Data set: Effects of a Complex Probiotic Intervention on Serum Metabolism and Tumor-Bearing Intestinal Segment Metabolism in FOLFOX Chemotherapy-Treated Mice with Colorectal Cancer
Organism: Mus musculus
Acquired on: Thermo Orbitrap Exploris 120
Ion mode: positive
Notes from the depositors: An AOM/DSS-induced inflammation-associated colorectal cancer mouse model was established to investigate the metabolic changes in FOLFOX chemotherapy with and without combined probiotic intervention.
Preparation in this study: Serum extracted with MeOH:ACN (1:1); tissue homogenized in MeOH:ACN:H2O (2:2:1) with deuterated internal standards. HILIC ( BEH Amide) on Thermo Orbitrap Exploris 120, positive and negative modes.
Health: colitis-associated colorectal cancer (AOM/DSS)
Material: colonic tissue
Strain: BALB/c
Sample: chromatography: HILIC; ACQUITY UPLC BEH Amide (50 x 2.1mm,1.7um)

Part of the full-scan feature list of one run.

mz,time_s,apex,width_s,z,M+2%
341.122,89,2.6e5,5,-,-
718.537,89,2.1e5,22,-,-
83.060,89,2.5e6,35,-,-
166.072,89,2.4e6,6,1,-
538.351,89,4.6e5,11,1,-
122.081,89,4.3e5,36,-,-
105.066,89,2.4e5,5,-,-
446.326,90,5.3e5,11,1,-
796.525,90,4.4e5,19,1,-
757.557,90,2.7e5,20,-,-
799.543,90,2.4e5,20,-,-
412.342,91,9.0e5,11,1,-
164.057,91,1.1e6,8,-,-
271.092,91,5.5e5,6,-,-
376.189,91,2.2e5,7,-,-
265.154,92,2.0e6,6,1,-
171.028,92,1.2e6,5,-,-
90.066,92,4.3e5,5,-,-
126.066,92,3.2e5,19,-,-
421.247,92,2.2e5,8,-,-
185.963,93,2.8e5,4,-,-
201.937,93,2.5e5,5,-,-
400.287,93,2.3e5,8,-,-
263.142,93,2.2e6,7,1,-
141.999,93,2.1e6,5,-,-
808.639,93,3.7e5,9,-,-
410.326,93,2.6e5,10,-,-
143.995,93,2.4e5,5,-,-
186.112,93,2.1e5,9,-,-
336.101,94,8.9e5,4,1,-
318.181,94,4.7e5,5,-,-
196.083,94,4.1e5,5,-,-
210.079,94,3.8e5,5,-,-
85.029,94,2.5e5,9,-,-
216.098,94,2.3e5,4,-,-
136.062,95,1.4e6,21,-,-
422.326,95,7.0e5,9,1,-
123.941,95,2.8e5,17,-,-
229.060,95,2.5e5,4,-,-
235.111,95,2.4e5,5,-,-
482.403,95,2.0e5,22,-,-
225.090,95,2.0e6,4,-,-
807.636,95,7.7e5,9,-,-
744.551,95,5.6e5,15,1,-
182.048,95,5.0e5,5,-,-
831.635,95,4.1e5,8,1,-
113.071,95,3.7e5,30,-,-
245.034,95,2.6e5,4,-,-
139.914,95,2.2e5,14,-,-
833.650,96,1.9e6,8,1,-
849.624,96,1.5e6,7,1,-
835.665,96,1.4e6,8,1,20
851.638,96,9.6e5,8,1,19
90.410,96,4.7e5,7,-,-
88.050,96,4.2e5,30,-,-
184.003,96,3.6e5,19,-,-
180.088,96,3.6e5,6,-,-
847.609,96,3.2e5,8,1,-
107.967,96,2.9e5,12,-,-
219.076,96,2.8e5,9,-,-
244.129,96,2.7e5,10,-,-
823.606,96,2.5e5,7,1,-
90.521,96,2.4e5,7,-,-
312.130,97,1.2e6,6,1,-
799.668,97,1.1e6,8,1,17
90.186,97,9.5e5,7,-,-
464.386,97,7.5e5,7,1,-
163.050,97,6.6e5,32,-,-
293.059,97,6.5e5,18,-,-
90.297,97,4.3e5,7,-,-
384.310,97,3.7e5,9,1,-
154.097,97,2.5e5,6,-,-
386.326,97,2.9e6,7,1,-
805.621,97,3.4e5,9,-,-
380.185,97,3.3e5,5,-,-
275.135,97,2.8e5,5,-,-
394.295,97,2.6e5,7,-,-
303.173,97,2.6e5,6,-,-
590.455,97,2.2e5,5,-,-
707.593,98,1.3e6,12,1,-
118.032,98,1.1e6,31,-,-
396.311,98,6.8e5,7,1,-
781.622,98,6.1e5,7,1,-
227.114,98,5.3e5,6,-,-
286.089,98,5.0e5,7,-,-
302.063,98,4.6e5,11,-,-
335.127,98,3.9e5,6,-,-
797.654,98,3.7e5,7,1,-
168.025,98,3.1e5,17,-,-
329.182,98,2.2e5,13,-,-
821.591,98,2.0e5,7,-,-
779.605,99,5.2e5,8,1,-
281.098,99,3.2e5,4,-,-
795.575,99,3.1e5,7,1,-
381.311,99,2.8e5,3,-,-
771.641,99,2.8e5,6,-,-
298.114,99,1.9e6,5,1,-
75.100,99,8.6e5,36,-,-
77.951,99,6.9e5,3,-,-
562.422,99,4.7e5,6,-,-
755.607,99,3.8e5,7,1,-
166.072,100,1.3e6,5,-,-
259.103,100,6.0e5,5,-,-
392.279,100,5.7e5,7,-,-
358.295,100,3.1e5,11,-,-
84.181,100,2.9e5,6,-,-
126.102,100,2.7e5,29,-,-
580.360,100,2.7e5,13,-,-
336.138,100,2.5e5,5,-,-
181.028,101,2.8e6,30,-,-
370.295,101,1.5e6,7,1,-
751.574,101,1.2e6,7,1,-
769.561,101,1.1e6,8,1,19
548.407,101,9.0e5,6,1,-
743.606,101,7.6e5,5,1,-
205.060,101,5.6e5,13,-,-
436.355,101,5.0e5,5,-,-
745.624,101,4.5e5,6,-,-
826.506,101,3.9e5,6,-,-
415.291,101,3.6e5,6,-,-
608.392,101,2.6e5,17,-,-
788.542,101,2.4e5,7,-,-
329.149,101,1.9e6,5,1,-
78.398,101,1.8e6,3,-,-
81.066,101,1.2e6,5,-,-
753.590,101,1.2e6,7,1,-
81.290,101,1.1e6,5,-,-
767.545,101,1.0e6,8,-,-
81.178,101,5.0e5,5,-,-
536.406,101,3.9e5,6,-,-
304.150,101,2.3e5,5,-,-
1086.327,101,2.1e5,3,-,-
739.572,101,2.0e5,5,-,-
699.540,101,2.0e5,7,-,-
715.574,102,1.3e6,5,1,-
379.295,102,1.2e6,4,1,-
739.514,102,1.2e6,7,1,-
534.392,102,1.1e6,6,1,-
115.086,102,6.7e5,8,-,-
124.024,102,6.4e5,30,-,-
650.437,102,4.8e5,15,-,-
81.402,102,4.7e5,5,-,-
391.777,102,4.7e5,4,-,-
88.076,102,3.8e5,36,-,-
729.073,102,3.8e5,3,-,-
522.392,102,3.1e5,5,-,-
810.532,102,2.5e5,6,-,-
1064.840,102,2.4e5,3,-,-
264.107,103,2.7e6,11,1,-
714.560,103,1.4e6,5,2,-
183.061,103,9.9e5,29,-,-
1065.848,103,8.5e5,5,2,-
726.057,103,6.5e5,5,-,-
811.606,103,6.3e5,25,-,-
988.656,103,5.9e5,5,1,-
368.279,103,5.4e5,7,-,-
82.393,103,5.3e5,5,-,-
383.789,103,4.9e5,4,2,-
716.061,103,4.8e5,4,-,-
590.320,103,4.0e5,5,-,-
1004.626,103,3.9e5,6,-,-
1077.344,103,3.7e5,4,2,-
80.729,103,3.2e5,5,-,-
1084.823,103,2.9e5,5,1,-
720.590,103,2.4e5,12,-,-
678.471,103,2.3e5,11,-,-
337.237,103,2.3e5,10,-,-
152.056,103,2.2e5,3,-,-
596.371,103,2.1e5,5,-,-
100.039,103,2.0e5,31,-,-
356.279,103,2.0e5,6,-,-
77.951,103,2.7e6,6,-,-
78.398,103,2.4e6,3,-,-
723.542,103,1.8e6,6,1,-
722.547,103,8.0e5,5,2,-
80.618,103,7.4e5,7,-,-
761.629,103,5.5e5,6,1,-
532.375,103,5.0e5,6,1,-
711.544,103,4.7e5,5,1,-
175.896,103,4.6e5,6,-,-
1074.337,103,3.8e5,3,-,-
371.264,103,3.6e5,5,-,-
78.510,103,3.4e5,5,-,-
139.988,103,3.4e5,16,-,-
727.515,103,3.3e5,6,-,-
837.537,103,3.0e5,3,-,-
678.558,103,2.7e5,9,-,-
176.018,103,2.5e5,4,-,-
703.101,103,2.3e5,4,-,-
82.504,103,2.2e5,5,-,-
725.047,103,2.2e5,5,-,-
570.354,104,2.3e6,7,1,-
704.513,104,1.7e6,6,-,-
76.618,104,7.2e5,5,-,-
530.358,104,5.4e5,7,-,-
634.480,104,5.3e5,5,-,-
518.360,104,5.3e5,5,-,-
713.554,104,4.5e5,5,2,-
76.730,104,2.8e5,5,-,-
206.077,104,2.7e5,16,-,-
